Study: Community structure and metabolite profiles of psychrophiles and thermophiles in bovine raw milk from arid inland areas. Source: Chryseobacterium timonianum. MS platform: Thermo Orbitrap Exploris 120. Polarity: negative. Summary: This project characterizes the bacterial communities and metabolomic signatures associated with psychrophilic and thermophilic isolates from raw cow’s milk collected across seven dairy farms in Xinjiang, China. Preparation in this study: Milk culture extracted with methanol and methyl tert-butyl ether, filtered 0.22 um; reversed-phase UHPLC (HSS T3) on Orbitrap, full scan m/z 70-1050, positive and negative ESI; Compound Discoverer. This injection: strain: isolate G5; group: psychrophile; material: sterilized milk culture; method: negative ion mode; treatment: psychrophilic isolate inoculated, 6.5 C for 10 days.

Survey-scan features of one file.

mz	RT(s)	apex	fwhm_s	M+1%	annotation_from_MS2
855.192	393	3.0e5	3	26
116.929	393	2.2e6	3	-
223.029	393	3.7e5	3	-
919.198	394	2.8e5	10	-
981.208	394	1.3e6	3	61
373.045	394	3.3e5	3	31
457.212	395	1.1e6	2	27
447.183	395	1.1e6	2	26
393.195	395	1.1e6	2	28
199.170	395	8.6e5	2	15
474.202	395	8.4e5	3	36
419.051	395	3.4e5	3	40
353.212	395	3.9e6	2	28	C23H29O3-
411.206	395	3.3e5	2	30
463.310	395	2.1e5	23	-
136.892	396	1.3e6	40	-
727.170	396	2.9e5	5	23
132.900	396	2.1e5	33	-
371.066	397	8.6e5	3	31
297.047	397	2.1e5	3	-
134.895	398	4.1e6	14	-
135.895	398	5.0e5	38	-
855.195	398	3.3e5	5	-
791.183	398	2.8e5	5	32
443.248	399	1.5e6	28	-
269.249	399	3.5e5	7	21
919.207	400	3.7e5	5	-
415.231	400	3.9e5	2	26	C25H35O3S-
444.250	401	5.1e5	28	-
983.218	401	2.5e5	4	-
116.929	401	4.1e6	6	-
299.259	401	1.3e6	4	20
953.192	402	1.9e5	4	-
165.041	403	1.5e7	3	4
134.895	403	3.6e6	5	-
477.362	403	2.1e6	2	27
166.041	403	1.5e6	3	8
149.010	403	1.1e6	2	-
387.097	403	9.4e5	2	38
433.103	403	9.4e5	2	31
465.305	403	1.1e6	2	33
423.074	403	4.8e5	3	35
269.212	403	4.2e5	3	18	C16H29O3-
311.223	403	3.3e5	3	-
772.558	403	2.1e5	12	-
472.241	404	2.1e5	35	-
847.647	404	2.0e5	14	73
403.307	405	8.9e5	5	25
619.422	405	5.4e5	8	44
661.470	405	3.6e5	13	-
845.680	405	2.6e5	12	-
425.197	405	2.4e5	21	-
860.636	405	2.1e5	16	-
371.244	405	2.1e5	3	-
805.580	405	4.4e5	18	-
832.663	405	3.6e5	16	-
680.442	405	2.2e5	2	-
205.160	405	6.8e5	2	16
116.929	405	1.1e7	4	-
370.161	405	1.0e6	40	-
201.041	405	4.0e5	18	-
283.171	405	2.8e5	2	-
479.320	406	4.6e5	4	30
374.291	406	4.1e5	3	-
606.442	406	2.7e5	3	-
804.577	406	1.0e6	22	-
295.228	407	1.0e6	3	21
371.223	407	6.6e5	2	21
822.579	407	2.7e5	14	56
325.217	407	2.4e5	2	-
250.145	407	4.4e6	2	16
576.431	407	6.5e5	2	25
857.676	407	1.7e6	20	58	SM 42:2;O2, C47H93N2O6P [M+HCOO]-
551.342	407	9.8e5	2	32
592.368	407	7.0e5	2	43
730.542	407	5.9e5	22	41
714.509	407	4.1e5	18	-
806.585	407	2.7e5	12	41
375.258	407	2.3e5	33	-
462.232	407	2.3e5	2	-
830.593	408	1.5e6	22	51	C44H84NO8P [M+HCOO]-
311.202	408	8.9e5	3	27
333.050	408	2.2e5	35	-
706.457	408	3.8e5	2	-
726.546	408	2.3e5	11	-
831.661	408	7.2e5	18	-
832.609	408	2.9e6	23	53	C45H87NO10P-
859.685	408	5.2e5	14	36
733.504	408	4.6e5	18	-
700.530	408	3.6e5	18	-
445.222	409	5.9e5	24	-
744.637	409	4.0e5	21	-
688.602	409	3.0e5	23	52
716.525	409	2.4e5	19	-
371.155	409	3.8e5	41	-
625.416	409	2.8e5	2	-
694.456	409	2.5e5	2	-
331.268	410	2.5e5	21	-
700.496	410	2.3e5	15	-
297.244	410	3.5e6	3	22
349.224	410	2.6e5	2	-
725.497	410	2.5e5	8	-
696.470	410	2.3e5	21	-
347.172	410	8.1e6	2	22
301.166	410	9.2e5	3	17
337.143	410	5.1e5	3	22
834.616	410	4.8e5	23	-
323.172	410	4.6e5	2	-
629.519	410	4.5e5	3	48
648.470	410	2.7e5	15	-
846.686	410	2.4e5	18	-
735.525	410	3.5e5	7	52
859.627	410	2.8e5	13	-
491.322	410	2.5e5	2	-
724.485	411	3.9e5	17	44
447.219	411	2.4e5	24	-
590.447	411	4.8e5	2	-
377.305	411	2.8e5	12	-
729.545	411	5.3e5	26	-
766.541	411	3.4e5	15	-
788.546	411	3.3e5	14	-
731.475	411	2.5e5	13	-
551.309	411	2.2e5	5	-
369.159	412	4.1e6	43	-
455.250	412	3.5e6	34	31
671.467	412	1.5e6	35	41	PA 34:2, C37H69O8P [M-H]-
548.400	412	9.6e5	2	36
798.575	412	8.1e5	15	-
858.624	412	5.3e5	20	-
695.467	412	4.8e5	23	-
699.500	412	4.0e5	24	-
575.473	412	3.9e5	18	-
879.636	412	3.6e5	23	67
742.543	412	3.6e5	22	49
861.550	412	3.3e5	17	-
397.369	412	2.1e5	19	-
722.472	412	4.9e5	12	84
353.306	412	3.7e5	11	-
675.493	412	3.1e5	19	-
577.449	412	2.3e5	9	-
700.608	412	2.0e5	24	-
702.512	412	1.9e5	28	-
602.447	412	1.1e6	3	35
783.592	412	2.9e5	16	-
632.456	412	2.6e5	5	-
767.561	412	5.7e5	22	-
799.580	412	4.1e5	14	-
929.607	412	3.4e5	33	-
753.544	412	2.5e5	36	-
757.570	412	2.1e5	20	-
712.488	412	2.0e5	13	-
620.457	413	6.2e5	4	39
493.336	413	3.0e6	2	27
299.202	413	1.8e6	3	25
631.477	413	1.0e6	2	42
395.190	413	5.8e5	2	-
674.484	413	4.9e5	23	-
730.971	413	4.5e5	17	-
723.981	413	4.0e5	18	-
902.522	413	3.1e5	38	-
297.047	413	2.4e5	6	-
705.505	413	2.0e5	40	-
868.647	413	1.9e5	16	-
409.245	414	4.1e5	23	-
669.452	414	3.5e5	29	-
223.029	414	4.1e5	4	-
457.369	415	5.0e5	7	-
741.545	415	2.6e5	24	-
588.431	415	3.9e6	2	36	C32H62NO6S-
295.265	415	2.0e5	7	-
730.470	415	4.9e5	19	-
727.530	415	1.9e5	26	-
505.394	416	1.3e7	2	33
647.467	416	5.8e5	31	-
616.463	416	5.8e5	3	-
756.561	416	4.9e5	30	-
628.462	416	4.7e5	2	32
768.564	416	3.4e5	22	-
629.519	416	2.6e5	5	-
930.610	416	2.3e5	15	-
698.631	416	1.4e6	43	-	C42H84NO6-
503.377	416	9.8e5	2	29
721.504	416	6.0e5	34	-	PG 32:0, C38H75O10P [M-H]-
723.477	416	5.6e5	18	-
380.273	416	3.8e5	33	-
870.506	416	2.6e5	13	-
761.533	416	2.5e5	36	-
395.259	416	2.3e5	3	-
884.461	417	2.0e5	2	-
495.351	417	4.3e5	2	32
355.322	417	3.7e5	31	-
722.508	417	2.7e5	17	-
906.544	417	2.0e5	9	-
475.344	417	1.9e5	5	-
604.463	418	1.2e6	5	34
395.389	418	4.9e5	31	-
886.458	418	2.3e5	2	-
503.397	418	4.2e5	5	42
600.431	418	4.0e5	2	-
519.372	418	3.7e5	2	-
